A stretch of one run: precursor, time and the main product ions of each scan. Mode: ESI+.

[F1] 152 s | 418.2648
87.0439; 0.412
103.0403; 0.397
130.0548; 0.441
133.0912; 0.809
147.0629; 0.809
177.1098; 0.691
178.1160; 0.456
189.1118; 0.412
219.9347; 0.397
226.9345; 0.397
247.1769; 0.397
248.7327; 0.353
251.1412; 0.529
253.1215; 0.412
263.1472; 0.544
283.1720; 0.677
295.1729; 0.677
313.0584; 0.397
313.1824; 0.412
327.1904; 0.882
363.1570; 1.000
371.2243; 0.368
373.1047; 0.603
377.1482; 0.456
398.1956; 0.485
401.1204; 0.397
404.1896; 0.677
416.2101; 0.971

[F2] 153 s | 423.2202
120.0779; 0.040
122.0359; 0.037
143.1090; 0.024
147.0899; 0.033
176.0710; 0.042
188.1001; 0.046
236.0594; 0.022
257.2411; 0.020
266.0929; 0.029
273.1007; 0.024
275.1026; 0.030
306.1385; 0.029
313.1573; 0.027
313.1953; 0.040
320.9881; 0.024
321.0369; 0.025
350.7107; 0.023
356.0078; 0.031
365.1704; 0.023
390.1824; 0.028
391.2006; 0.039
391.9093; 0.040
393.9649; 0.025
394.2141; 0.027
399.1309; 0.040
406.1874; 0.027
421.1662; 0.189
423.2214; 1.000

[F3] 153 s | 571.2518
89.0566; 0.093
109.0012; 0.076
110.0746; 0.131
155.0624; 0.093
169.8476; 0.096
175.1079; 0.090
191.0501; 0.096
196.1452; 0.079
199.1422; 0.087
223.0651; 0.079
225.0564; 0.093
232.0860; 0.122
254.0745; 0.087
284.0935; 0.085
293.1002; 0.076
311.1443; 0.087
342.1371; 0.076
431.3337; 0.082
437.2319; 0.096
438.2316; 0.120
481.2600; 1.000
482.2657; 0.117
490.2997; 0.187
496.2370; 0.137
533.3102; 0.082
553.2198; 0.082
569.2749; 0.977
571.2463; 0.880

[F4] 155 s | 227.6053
89.0594; 0.040
118.9988; 0.024
126.0447; 0.057
139.0511; 0.110
145.0178; 0.118
148.0557; 0.069
152.0581; 0.026
161.0644; 0.484
163.0269; 0.242
174.0735; 0.032
181.0370; 0.125
183.0780; 0.436
184.0800; 0.037
185.0786; 0.026
189.0419; 0.216
205.0373; 0.051
205.0907; 1.000
207.0542; 0.331
208.0582; 0.037
218.0903; 0.024
225.0638; 0.084

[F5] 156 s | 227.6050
89.0605; 0.040
126.0431; 0.057
139.0516; 0.107
141.0481; 0.064
145.0168; 0.099
148.0572; 0.096
152.0592; 0.080
161.0654; 0.595
163.0269; 0.265
174.0717; 0.067
181.0371; 0.107
182.0709; 0.045
183.0772; 0.471
186.9611; 0.033
189.0424; 0.192
196.0871; 0.036
197.0757; 0.034
205.0905; 1.000
207.0537; 0.471
207.0883; 0.049
208.0628; 0.039
219.0642; 0.030
225.0597; 0.066

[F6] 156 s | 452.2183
393.2091; 0.566
394.2157; 0.071
395.2125; 0.025
452.2181; 1.000

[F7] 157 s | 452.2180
393.2092; 0.495
394.2107; 0.082
452.2178; 1.000

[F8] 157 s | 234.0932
113.0335; 0.047
115.9592; 0.044
116.9632; 0.029
117.0373; 0.044
124.0283; 0.046
126.0443; 0.036
139.0532; 0.086
146.0441; 0.080
147.0383; 0.077
147.0779; 0.036
148.0571; 0.032
152.0591; 0.046
155.0485; 0.030
160.0500; 0.064
161.0652; 0.139
163.0292; 0.042
168.0554; 0.072
182.0591; 0.071
182.9837; 0.028
183.0792; 0.229
188.1408; 0.054
190.0667; 0.048
205.0100; 0.030
205.0921; 0.228
206.0930; 0.038
211.9935; 0.038
213.0241; 0.028
234.0947; 1.000

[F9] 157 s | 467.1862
163.0247; 0.035
197.0986; 0.024
225.0986; 0.024
227.1056; 0.021
228.0106; 0.023
233.0711; 0.022
238.0889; 0.022
251.0422; 0.033
251.0823; 0.055
278.0959; 0.023
316.1418; 0.025
321.1299; 0.031
349.1673; 0.021
395.1071; 0.023
407.1863; 0.210
424.9717; 0.022
465.1184; 0.022
465.1921; 1.000
467.1870; 0.726

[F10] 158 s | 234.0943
97.0991; 0.071
139.0477; 0.073
147.0370; 0.124
148.8991; 0.066
159.1627; 0.082
161.0578; 0.051
174.1146; 0.053
175.0764; 0.049
183.0803; 0.216
194.0621; 0.079
205.0848; 0.159
207.0545; 0.157
208.0631; 0.055
217.0829; 0.040
227.0674; 0.051
229.9082; 0.046
234.0927; 1.000

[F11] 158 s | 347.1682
91.0578; 0.026
109.1027; 0.034
123.0822; 0.041
123.1171; 0.052
144.0064; 0.041
157.0725; 0.031
176.0721; 0.051
186.1163; 0.033
187.0400; 0.030
198.0922; 0.038
203.9847; 0.034
217.1052; 0.029
221.1155; 0.042
231.0645; 0.031
231.1059; 0.027
239.0941; 0.033
243.1045; 0.033
244.1943; 0.030
247.9358; 0.030
253.1615; 0.038
287.1408; 0.041
322.8599; 0.037
326.0353; 0.031
329.0705; 0.059
342.9139; 0.030
343.0734; 0.038
345.1494; 0.164
347.1681; 1.000

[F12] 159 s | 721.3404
135.1100; 0.107
194.9678; 0.110
209.1001; 0.130
261.1258; 0.107
295.9573; 0.090
331.1750; 0.143
349.1807; 0.190
352.1204; 0.110
379.7208; 0.100
395.1381; 0.257
398.1599; 0.157
398.1887; 0.113
428.2027; 0.093
437.1697; 0.103
439.1709; 0.110
455.1705; 0.143
471.9466; 0.100
483.2609; 0.093
498.0371; 0.093
525.2908; 0.113
532.9292; 0.097
571.2429; 0.150
598.6895; 0.110
605.1758; 0.093
607.3002; 0.113
620.3644; 0.100
700.3466; 0.093
721.3341; 1.000

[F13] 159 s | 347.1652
97.0597; 0.756
114.9498; 0.585
121.0330; 0.805
135.0167; 0.683
142.0176; 0.659
157.9454; 0.561
166.0887; 0.683
169.1278; 0.732
171.1160; 0.659
175.0969; 0.537
197.1181; 0.512
198.1537; 0.732
207.0537; 0.561
215.1432; 0.585
222.1161; 1.000
233.1268; 0.464
252.1024; 0.561
264.1438; 0.732
267.0664; 0.659
291.9224; 0.927
294.8580; 0.537
295.0529; 0.512
307.0636; 0.585
321.0803; 0.488
323.1508; 0.561
327.1313; 0.585
328.1362; 0.512
343.0442; 0.537

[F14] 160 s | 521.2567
89.0604; 0.139
127.0851; 0.042
131.0720; 0.086
133.0845; 0.133
167.0460; 0.036
177.1120; 0.100
195.0204; 0.041
214.0966; 0.038
268.1492; 0.038
272.0592; 0.038
275.1422; 0.036
283.1757; 0.042
289.1188; 0.052
294.0699; 0.042
304.0145; 0.038
321.0395; 0.045
456.5075; 0.046
459.2780; 0.355
460.2805; 0.219
477.2254; 0.043
481.2622; 0.039
483.2853; 0.039
483.5298; 0.054
485.2834; 0.057
499.7265; 0.045
503.2315; 0.052
504.2001; 0.039
521.2585; 1.000

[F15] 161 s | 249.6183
89.0592; 0.043
139.0517; 0.136
143.0027; 0.065
145.0162; 0.239
148.0589; 0.055
161.0655; 0.341
163.0275; 0.285
164.0297; 0.053
174.0713; 0.129
181.0365; 0.093
183.0793; 0.300
189.0426; 0.276
196.0880; 0.072
205.0642; 0.035
205.0914; 0.337
207.0548; 0.509
208.0564; 0.056
215.0607; 0.044
225.0650; 0.039
227.1046; 1.000
228.1029; 0.070
233.0678; 0.354
234.0742; 0.035

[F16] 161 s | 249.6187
89.0601; 0.049
100.9907; 0.041
118.9980; 0.034
139.0523; 0.121
145.0154; 0.150
152.0570; 0.063
161.0633; 0.272
163.0281; 0.309
174.0733; 0.065
181.0383; 0.080
182.0690; 0.039
183.0779; 0.291
189.0419; 0.252
196.0829; 0.103
205.0907; 0.390
207.0543; 0.393
215.0551; 0.032
218.1042; 0.030
225.0662; 0.063
227.1037; 1.000
228.1057; 0.086
233.0683; 0.354
234.0682; 0.034

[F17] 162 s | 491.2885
87.0445; 0.095
89.0588; 0.318
103.0386; 0.432
131.0687; 0.051
133.0850; 0.338
134.0892; 0.035
147.0618; 0.071
175.0954; 0.028
177.1112; 0.162
191.0896; 0.084
207.1201; 0.050
221.1381; 0.068
235.1163; 0.086
265.1624; 0.053
279.1442; 0.035
323.1693; 0.032
367.1935; 0.024
371.2358; 0.032
385.2049; 0.038
427.2553; 0.053
429.2344; 0.029
437.2357; 0.666
455.2493; 0.028
473.1979; 0.027
473.2590; 1.000
474.2613; 0.212
475.2683; 0.050
491.2915; 0.187

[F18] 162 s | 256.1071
87.0426; 0.031
89.0613; 0.056
138.0316; 0.050
139.0477; 0.065
147.0393; 0.169
148.0381; 0.046
148.0637; 0.036
152.0599; 0.031
160.0466; 0.043
160.9866; 0.046
161.0632; 0.047
168.0533; 0.043
177.0395; 0.033
181.0602; 0.062
182.0599; 0.111
182.0872; 0.035
183.0775; 0.046
203.0744; 0.033
204.0653; 0.053
205.0225; 0.042
205.0809; 0.065
206.0170; 0.047
219.0271; 0.046
227.1025; 0.094
235.0923; 0.040
235.2598; 0.031
249.0425; 0.108
256.1073; 1.000

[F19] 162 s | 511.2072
138.0284; 0.023
150.0416; 0.026
187.0040; 0.022
191.0207; 0.033
206.0190; 0.020
218.9842; 0.025
221.0698; 0.021
233.0714; 0.049
235.1225; 0.025
248.0322; 0.020
249.0486; 0.033
251.0750; 0.039
263.0552; 0.047
270.0821; 0.026
288.0486; 0.022
306.0776; 0.020
309.2200; 0.025
325.0768; 0.022
336.0850; 0.057
367.0871; 0.045
381.1277; 0.025
393.2192; 0.027
439.2322; 0.022
449.1288; 0.022
470.1745; 0.024
509.1340; 0.037
509.2193; 0.290
511.2106; 1.000

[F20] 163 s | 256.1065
117.0927; 0.036
138.0362; 0.037
146.0433; 0.104
148.0570; 0.080
151.0339; 0.037
159.0526; 0.047
160.0453; 0.071
161.0662; 0.227
163.0286; 0.071
179.0244; 0.047
183.0778; 0.100
188.9268; 0.043
189.0492; 0.044
203.0705; 0.048
204.0703; 0.071
205.0170; 0.055
205.0668; 0.052
205.0903; 0.131
206.0898; 0.043
207.0533; 0.048
221.0738; 0.045
225.1065; 0.051
227.1085; 0.175
233.0719; 0.143
234.0913; 0.044
247.0583; 0.047
251.0820; 0.065
256.1060; 1.000

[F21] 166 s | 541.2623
133.0858; 0.006
206.0812; 0.005
251.0258; 0.005
251.0786; 0.006
280.1028; 0.006
306.1531; 0.005
314.3454; 0.006
319.2405; 0.006
348.1525; 0.005
375.1942; 0.005
380.1184; 0.005
393.2032; 0.007
431.1954; 0.006
437.2320; 0.006
464.4793; 0.006
473.1872; 0.005
539.2678; 0.164
539.6467; 0.005
541.2615; 1.000

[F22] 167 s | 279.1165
86.0961; 0.148
114.9694; 0.084
138.0324; 0.239
147.0347; 0.369
160.0469; 0.200
160.9896; 0.143
161.0417; 0.096
176.9816; 0.089
177.0030; 0.091
177.9872; 0.078
178.9983; 0.198
182.0552; 0.217
183.0766; 0.112
184.0596; 0.073
202.9991; 0.098
204.0132; 0.080
204.0730; 0.226
205.0144; 0.321
205.0924; 0.078
207.0502; 0.119
212.0838; 0.073
225.0894; 0.080
227.1016; 0.114
231.0354; 0.077
237.1042; 0.084
249.0419; 0.125
250.0486; 0.082
279.1158; 1.000

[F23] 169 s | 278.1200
86.0955; 0.126
133.0838; 0.056
138.0322; 0.081
145.0125; 0.054
146.0206; 0.062
146.0400; 0.110
147.0380; 0.109
148.0564; 0.056
159.0537; 0.118
160.0431; 0.116
168.0503; 0.200
174.0714; 0.110
177.0137; 0.068
181.0545; 0.068
183.0779; 0.116
189.0379; 0.066
196.0827; 0.068
205.0907; 0.062
213.9257; 0.085
218.0960; 0.074
225.0650; 0.079
227.0999; 0.062
233.0656; 0.161
235.0943; 0.083
249.0969; 0.058
251.0842; 0.070
259.8329; 0.054
278.1174; 1.000

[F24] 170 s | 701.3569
87.0550; 0.024
133.0874; 0.047
185.1323; 0.027
217.0446; 0.029
226.9853; 0.024
257.0847; 0.044
261.0264; 0.024
293.1436; 0.031
329.2410; 0.031
397.0630; 0.042
412.9889; 0.028
422.2265; 0.027
422.8376; 0.025
432.2107; 0.042
471.1782; 0.031
484.1174; 0.024
535.1188; 0.024
550.2351; 0.027
561.0817; 0.028
569.3343; 0.031
570.3174; 0.046
608.9548; 0.029
616.0853; 0.028
664.9199; 0.027
676.2025; 0.025
696.4048; 0.028
699.3029; 0.037
701.3544; 1.000

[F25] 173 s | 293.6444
89.0618; 0.124
120.0433; 0.040
139.0550; 0.041
145.0158; 0.103
152.0622; 0.061
161.0641; 0.200
163.0272; 0.085
174.0722; 0.161
181.0370; 0.107
183.0768; 0.164
189.0434; 0.172
196.0860; 0.231
205.0927; 0.118
207.0534; 0.404
218.0968; 0.109
225.0621; 0.079
227.1055; 0.117
231.0518; 0.042
233.0683; 0.283
234.0717; 0.064
240.1124; 0.120
249.1171; 0.297
251.0809; 0.514
259.0873; 0.087
271.1317; 1.000
272.1320; 0.075
277.0968; 0.399
278.0958; 0.086

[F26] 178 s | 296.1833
80.0545; 0.159
87.0422; 0.024
89.0592; 1.000
91.0654; 0.027
102.0674; 0.361
107.0714; 0.066
115.0566; 0.023
124.0796; 0.152
131.0726; 0.060
133.0865; 0.584
133.8618; 0.026
134.0865; 0.098
142.0908; 0.052
146.0932; 0.104
155.0977; 0.168
163.1648; 0.023
168.1104; 0.028
173.0083; 0.027
174.0429; 0.023
175.0809; 0.023
177.1121; 0.278
195.1077; 0.029
199.1249; 0.061
221.1339; 0.091
263.1413; 0.024
272.0092; 0.027
276.0539; 0.024
283.1802; 0.033

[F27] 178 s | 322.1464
81.0702; 0.080
89.0621; 0.080
108.0311; 0.084
131.0714; 0.086
136.0747; 0.114
137.0349; 0.073
138.0332; 0.080
139.0491; 0.173
145.9614; 0.080
147.0374; 0.150
148.0559; 0.091
156.0509; 0.086
159.0456; 0.070
160.0451; 0.164
164.0689; 0.170
168.0571; 0.148
174.0734; 0.075
181.0606; 0.157
182.0562; 0.073
203.0718; 0.245
226.0906; 0.146
251.0806; 0.107
259.0825; 0.084
263.0650; 0.095
270.1157; 0.075
298.0800; 0.123
315.9272; 0.073
322.1472; 1.000

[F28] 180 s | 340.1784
89.0598; 0.014
90.0604; 0.006
133.0863; 0.011
196.0847; 0.006
316.1583; 0.009
337.1673; 0.012
337.6804; 0.006
338.1732; 0.048
338.6770; 0.014
340.1785; 1.000

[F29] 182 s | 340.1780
89.0583; 0.013
133.0836; 0.009
151.0862; 0.005
154.0691; 0.006
159.1152; 0.005
166.0929; 0.012
210.1165; 0.009
266.2515; 0.006
286.1429; 0.007
323.7308; 0.006
329.6897; 0.005
337.6749; 0.011
338.1734; 0.040
338.6707; 0.024
340.1786; 1.000

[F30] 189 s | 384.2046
89.0593; 0.149
103.0375; 0.009
131.0222; 0.006
133.0867; 0.051
144.0778; 0.039
166.0912; 0.041
175.0922; 0.010
177.1104; 0.006
188.1038; 0.030
210.1129; 0.010
221.1405; 0.007
232.1308; 0.020
254.1448; 0.011
259.1493; 0.006
285.1638; 0.006
293.0370; 0.006
359.6936; 0.010
360.1922; 0.006
373.2131; 0.020
373.7163; 0.018
374.2121; 0.007
381.6952; 0.030
382.1952; 0.044
382.7035; 0.013
384.2053; 1.000

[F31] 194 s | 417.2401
80.0546; 0.055
87.0445; 0.077
89.0592; 1.000
90.0631; 0.045
102.0666; 0.046
111.0747; 0.029
124.0786; 0.072
131.0738; 0.045
133.0847; 0.797
144.0774; 0.281
155.1002; 0.094
166.0892; 0.281
175.0916; 0.110
177.1124; 0.341
188.1028; 0.329
199.1246; 0.084
210.1144; 0.101
221.1398; 0.177
232.1285; 0.109
243.1503; 0.051
254.1412; 0.055
259.1212; 0.027
265.1656; 0.089
283.1724; 0.033
309.1939; 0.043
393.2072; 0.046
397.2506; 0.028
417.2437; 0.050

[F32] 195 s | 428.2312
80.0525; 0.008
89.0599; 0.154
133.0864; 0.075
134.0877; 0.012
144.0770; 0.053
166.0905; 0.044
177.1153; 0.023
188.1033; 0.070
209.9753; 0.010
210.1162; 0.043
221.1351; 0.014
232.1314; 0.018
233.0686; 0.008
254.1442; 0.017
261.1247; 0.008
309.1375; 0.009
340.1751; 0.012
388.3126; 0.011
403.6664; 0.010
403.7134; 0.010
417.2408; 0.033
417.7468; 0.045
425.2197; 0.022
425.7267; 0.083
426.2348; 0.034
426.6755; 0.009
426.7261; 0.022
428.2318; 1.000

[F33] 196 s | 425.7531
89.0590; 1.000
103.0359; 0.087
133.0862; 0.777
144.0771; 0.323
151.0669; 0.074
155.0997; 0.060
166.0893; 0.443
175.0990; 0.080
177.1104; 0.409
188.1039; 0.343
189.0431; 0.081
195.0935; 0.067
207.0528; 0.078
210.1152; 0.198
211.1234; 0.087
232.1249; 0.235
251.0759; 0.075
254.1434; 0.167
261.1350; 0.060
276.1560; 0.193
298.1731; 0.130
373.2094; 0.079
403.2166; 0.120
406.2520; 0.122
406.7386; 0.071
415.2787; 0.072
417.2400; 0.453
417.7445; 0.170

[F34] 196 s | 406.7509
80.0537; 0.129
87.0409; 0.102
89.0598; 1.000
97.0615; 0.043
102.0682; 0.171
107.0646; 0.062
111.0717; 0.102
124.0794; 0.170
125.0855; 0.057
131.0729; 0.072
133.0862; 0.973
146.0938; 0.142
155.0973; 0.097
168.1068; 0.044
173.0813; 0.044
177.1110; 0.435
195.1211; 0.060
199.1224; 0.231
221.1392; 0.157
226.1041; 0.045
243.1426; 0.110
245.0208; 0.065
341.1500; 0.047
350.1765; 0.041
351.2005; 0.041
370.1270; 0.055
378.8331; 0.042
393.2075; 0.042

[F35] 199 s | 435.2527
80.0535; 0.196
87.0431; 0.168
89.0602; 0.995
102.0684; 0.187
103.0380; 0.278
122.0955; 0.048
124.0725; 0.073
131.0697; 0.146
133.0846; 1.000
134.0933; 0.102
135.0884; 0.048
143.0195; 0.051
147.0610; 0.091
155.0972; 0.198
166.0874; 0.094
168.1055; 0.086
175.0953; 0.061
177.1126; 0.343
184.1070; 0.074
188.0671; 0.051
199.1259; 0.192
207.0503; 0.067
207.8974; 0.048
221.1370; 0.248
265.1606; 0.149
428.2573; 0.132
433.2122; 0.072
433.2650; 0.052

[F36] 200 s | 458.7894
80.0543; 0.043
87.0419; 0.069
89.0590; 1.000
117.0904; 0.033
122.0649; 0.032
124.0789; 0.038
131.0691; 0.060
133.0847; 0.903
144.0769; 0.116
146.0964; 0.029
155.0987; 0.125
166.0881; 0.155
175.0958; 0.052
177.1119; 0.373
188.1031; 0.143
199.1235; 0.151
210.1149; 0.095
221.1378; 0.277
232.1310; 0.090
239.1459; 0.044
243.1544; 0.110
254.1418; 0.043
265.1614; 0.064
283.1733; 0.031
353.2177; 0.053
435.2169; 0.042
450.2759; 0.055
457.2336; 0.222

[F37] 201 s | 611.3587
87.0445; 0.098
89.0593; 0.439
131.0687; 0.080
133.0862; 1.000
134.0843; 0.091
177.1126; 0.209
195.1208; 0.145
221.1377; 0.063
239.1471; 0.130
240.1493; 0.062
251.0289; 0.062
261.1295; 0.084
283.1751; 0.066
287.1461; 0.083
327.1991; 0.128
331.1674; 0.074
375.2001; 0.069
404.2259; 0.066
419.2269; 0.081
459.2814; 0.072
600.3354; 0.159
600.8384; 0.176
601.3294; 0.101
608.2715; 0.073
608.3217; 0.263
608.8238; 0.220
609.3306; 0.134
609.8373; 0.115

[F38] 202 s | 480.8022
87.0441; 0.045
89.0588; 1.000
90.0622; 0.066
102.0671; 0.088
117.0892; 0.039
124.0826; 0.042
131.0683; 0.067
133.0848; 0.769
134.0902; 0.041
144.0777; 0.172
155.0974; 0.077
166.0902; 0.231
175.0956; 0.057
177.1118; 0.495
186.1195; 0.039
188.1031; 0.241
199.1272; 0.117
210.1172; 0.101
221.1383; 0.325
232.1314; 0.130
243.1536; 0.063
254.1472; 0.055
265.1632; 0.080
353.2174; 0.033
437.2421; 0.051
472.2892; 0.051
479.2427; 0.381
480.8044; 0.090

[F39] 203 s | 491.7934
89.0591; 1.000
103.0375; 0.145
133.0862; 0.813
144.0753; 0.086
166.0905; 0.277
175.0987; 0.166
177.1131; 0.610
178.1126; 0.086
188.1039; 0.255
210.1165; 0.459
217.1066; 0.091
221.1366; 0.186
222.1354; 0.117
232.1254; 0.280
254.1444; 0.350
276.1576; 0.264
283.1694; 0.103
297.1614; 0.103
298.1632; 0.098
375.2097; 0.112
461.7662; 0.091
469.2397; 0.123
480.7892; 0.090
480.8170; 0.123
481.3024; 0.095
483.2787; 0.704
483.7812; 0.399
484.2879; 0.100

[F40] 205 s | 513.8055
87.0424; 0.125
89.0596; 1.000
133.0867; 0.758
144.0777; 0.283
166.0904; 0.559
177.1117; 0.569
188.1037; 0.419
210.1158; 0.397
221.1349; 0.190
232.1267; 0.173
233.0683; 0.148
251.0790; 0.134
254.1410; 0.267
265.1688; 0.124
276.1554; 0.174
277.0957; 0.099
298.1675; 0.111
309.1976; 0.076
320.6941; 0.077
494.8017; 0.081
495.8200; 0.091
502.8109; 0.102
503.3169; 0.140
503.8214; 0.093
505.2948; 0.714
505.7996; 0.120
506.2888; 0.112
512.2512; 0.170

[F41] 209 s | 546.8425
87.0459; 0.072
89.0584; 0.780
102.0687; 0.052
107.0712; 0.052
124.0848; 0.052
131.0678; 0.048
133.0849; 1.000
134.0902; 0.066
144.0795; 0.105
155.1001; 0.077
166.0885; 0.270
177.1120; 0.312
188.1024; 0.289
199.1255; 0.146
210.1159; 0.182
219.1306; 0.036
221.1362; 0.304
232.1291; 0.156
243.1513; 0.110
254.1409; 0.124
265.1627; 0.080
276.1548; 0.105
283.1793; 0.078
309.1929; 0.061
545.2267; 0.063
545.2874; 0.542
546.8427; 0.099

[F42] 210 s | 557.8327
89.0595; 0.766
124.0800; 0.121
133.0850; 0.787
144.0776; 0.221
166.0915; 0.286
177.1114; 0.602
188.1027; 0.224
210.1135; 0.168
221.1415; 0.133
232.1295; 0.176
254.1418; 0.210
261.1354; 0.100
276.1593; 0.279
277.0981; 0.095
298.1671; 0.224
527.3089; 0.140
527.8063; 0.086
538.3327; 0.086
538.8331; 0.092
546.8417; 0.130
547.3405; 0.142
548.3499; 0.104
549.3171; 0.585
549.8227; 0.279
550.3210; 0.209
555.3518; 0.103
557.8313; 1.000

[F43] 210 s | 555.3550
87.0444; 0.182
89.0605; 0.542
90.0632; 0.249
131.0697; 0.168
133.0868; 1.000
144.0741; 0.172
155.0992; 0.143
166.0889; 0.435
177.1130; 0.510
188.1063; 0.404
210.1129; 0.222
221.1399; 0.370
232.1317; 0.293
243.1507; 0.102
254.1411; 0.143
263.1400; 0.084
276.1556; 0.131
505.2811; 0.089
538.8434; 0.102
546.8369; 0.141
547.3584; 0.148
549.3220; 0.504
549.8281; 0.147
550.3279; 0.086
552.2742; 0.097
553.3139; 0.195
553.7884; 0.197
555.3527; 0.165

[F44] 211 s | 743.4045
89.0614; 0.176
133.0836; 0.258
139.0760; 0.063
147.0141; 0.061
150.9983; 0.061
156.9279; 0.078
177.1074; 0.113
272.1274; 0.057
358.0721; 0.073
393.2115; 0.066
399.0659; 0.057
437.2366; 0.103
461.2775; 0.071
481.2984; 0.057
503.8020; 0.105
521.4872; 0.054
525.2838; 0.057
551.2994; 0.057
561.3105; 0.059
569.3237; 0.084
732.0988; 0.092
732.4350; 0.066
732.9299; 0.115
733.4046; 0.122
740.3923; 0.213
740.9012; 0.302
741.4442; 0.254
743.4080; 1.000

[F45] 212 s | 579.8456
87.0431; 0.106
89.0591; 0.648
131.0737; 0.083
133.0850; 0.807
144.0782; 0.252
166.0903; 0.297
177.1115; 0.416
188.1010; 0.236
199.1252; 0.149
210.1119; 0.136
221.1369; 0.083
232.1305; 0.457
254.1410; 0.125
265.1635; 0.226
276.1580; 0.092
298.1653; 0.115
527.3159; 0.097
549.3246; 0.084
568.8549; 0.150
569.3441; 0.094
569.8666; 0.078
571.3318; 0.741
571.8353; 0.634
572.3253; 0.125
577.3600; 0.209
577.8718; 0.097
579.8412; 1.000

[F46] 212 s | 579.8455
89.0602; 0.793
90.0634; 0.133
103.0419; 0.101
133.0858; 1.000
144.0796; 0.213
166.0903; 0.251
177.1111; 0.938
188.1024; 0.196
193.0453; 0.148
196.0845; 0.101
199.1230; 0.142
210.1167; 0.136
217.1085; 0.094
219.1284; 0.101
221.1379; 0.258
232.1304; 0.114
243.1555; 0.125
254.1457; 0.183
263.1376; 0.101
276.1555; 0.130
298.1649; 0.126
568.8484; 0.102
569.3523; 0.174
571.3319; 0.408
571.8392; 0.432
572.3361; 0.128
577.3693; 0.285
579.8415; 0.614

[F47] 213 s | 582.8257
87.0413; 0.078
89.0586; 0.949
90.0621; 0.105
124.0784; 0.071
133.0850; 0.615
134.0907; 0.095
144.0782; 0.104
155.1001; 0.212
164.1049; 0.063
177.1114; 0.363
199.1246; 0.071
210.1138; 0.058
221.1403; 0.210
232.1266; 0.067
243.1521; 0.128
265.1580; 0.106
276.1531; 0.051
353.2248; 0.052
571.3376; 0.160
571.8350; 0.071
578.9504; 0.062
579.2999; 0.059
579.3451; 0.059
579.8417; 0.376
580.3484; 0.182
580.8478; 0.113
581.3065; 0.058
582.8245; 1.000

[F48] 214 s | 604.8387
89.0594; 0.120
122.0654; 0.022
133.0843; 0.136
177.1123; 0.069
188.1057; 0.091
210.1157; 0.024
232.1326; 0.075
254.1420; 0.021
265.1675; 0.024
298.1757; 0.032
332.1774; 0.025
375.2024; 0.021
397.8611; 0.020
534.3210; 0.022
593.3443; 0.177
593.8506; 0.080
594.3489; 0.060
594.8549; 0.045
595.3213; 0.020
599.1182; 0.023
601.3125; 0.059
601.8581; 0.265
602.3594; 0.191
602.8678; 0.089
604.8380; 1.000

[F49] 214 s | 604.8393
87.0460; 0.065
89.0599; 0.312
117.0895; 0.036
124.0805; 0.073
133.0851; 0.396
155.0979; 0.036
166.0895; 0.069
177.1116; 0.353
178.1149; 0.052
188.1030; 0.147
199.1257; 0.041
210.1183; 0.181
221.1379; 0.087
232.1250; 0.099
265.1638; 0.051
276.1573; 0.052
349.1796; 0.044
364.2026; 0.067
593.3510; 0.148
593.8544; 0.127
594.3015; 0.047
601.3297; 0.057
601.8625; 0.292
602.3582; 0.143
602.8508; 0.070
603.2070; 0.038
603.2991; 0.043
604.8373; 1.000

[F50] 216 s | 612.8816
80.0538; 0.076
87.0448; 0.129
89.0595; 0.925
131.0690; 0.067
133.0862; 1.000
144.0778; 0.113
166.0896; 0.215
177.1112; 0.543
188.1030; 0.168
199.1260; 0.125
210.1157; 0.101
221.1384; 0.230
230.1505; 0.065
232.1283; 0.238
254.1411; 0.167
265.1617; 0.085
276.1547; 0.098
295.6943; 0.075
298.1735; 0.065
309.1905; 0.108
344.1694; 0.107
397.2429; 0.098
468.2480; 0.241
582.3156; 0.068
593.3318; 0.129
611.2749; 0.076
611.3331; 0.559
612.8749; 0.106

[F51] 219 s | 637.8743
89.0593; 0.447
124.0812; 0.054
133.0846; 1.000
134.0947; 0.070
144.0794; 0.152
147.0994; 0.057
153.0739; 0.059
159.0990; 0.054
166.0909; 0.082
175.0927; 0.056
177.1117; 0.202
178.1198; 0.083
188.1022; 0.145
191.0963; 0.054
210.1184; 0.114
232.1274; 0.174
243.1490; 0.142
254.1432; 0.133
276.1620; 0.135
331.0218; 0.057
388.2636; 0.060
510.5484; 0.059
581.8658; 0.060
590.8702; 0.072
626.3812; 0.100
626.8621; 0.059
634.8879; 0.064
635.3359; 0.063

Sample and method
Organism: Homo sapiens
Acquired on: maXis
Study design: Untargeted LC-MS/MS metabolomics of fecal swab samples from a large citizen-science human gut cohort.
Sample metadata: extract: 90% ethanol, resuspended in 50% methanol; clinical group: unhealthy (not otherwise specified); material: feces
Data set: AmericanGut3K dataset
Keywords: Fecal
MassIVE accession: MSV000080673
